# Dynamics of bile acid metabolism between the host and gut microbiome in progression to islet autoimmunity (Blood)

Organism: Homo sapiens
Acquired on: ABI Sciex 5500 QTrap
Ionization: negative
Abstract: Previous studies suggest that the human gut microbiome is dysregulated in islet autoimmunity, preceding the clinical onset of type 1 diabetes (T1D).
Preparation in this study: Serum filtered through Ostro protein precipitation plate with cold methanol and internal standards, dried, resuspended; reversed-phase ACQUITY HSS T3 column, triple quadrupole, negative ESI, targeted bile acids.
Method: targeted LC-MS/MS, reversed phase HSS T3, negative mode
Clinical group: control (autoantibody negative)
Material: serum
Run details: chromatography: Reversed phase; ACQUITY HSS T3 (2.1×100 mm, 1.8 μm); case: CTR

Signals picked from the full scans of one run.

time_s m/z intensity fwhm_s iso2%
486 74.002 2.3e2 5 -
503 371.200 7.0e1 9 -
509 123.100 8.9e1 25 -
524 371.200 5.2e1 6 -
533 371.200 7.0e1 7 -
534 74.005 4.5e1 13 -
556 389.200 9.7e1 5 -
574 389.200 9.0e1 8 -
576 74.005 2.7e1 5 -
577 124.002 3.2e1 7 -
585 74.005 2.7e1 6 -
595 124.002 4.0e1 3 -
598 395.300 1.1e5 5 -
599 389.200 9.0e1 7 -
600 391.300 2.7e3 12 -
601 391.304 2.7e3 7 -
611 395.300 1.1e4 5 -
626 347.100 8.3e3 5 -
626 343.200 1.3e2 6 -
637 74.002 3.6e3 5 -
656 391.305 1.6e3 44 -
671 391.306 1.7e3 43 -
671 74.002 1.6e2 7 -
697 391.307 1.5e3 61 -
698 391.308 1.5e3 60 -
714 389.300 4.0e3 60 -
807 395.301 4.7e4 4 -
834 395.302 6.3e4 5 -
835 395.301 1.0e5 6 -
836 391.302 4.5e3 39 -
836 391.301 2.9e3 61 -
1024 379.300 1.2e5 5 -
1074 375.300 4.9e3 9 -
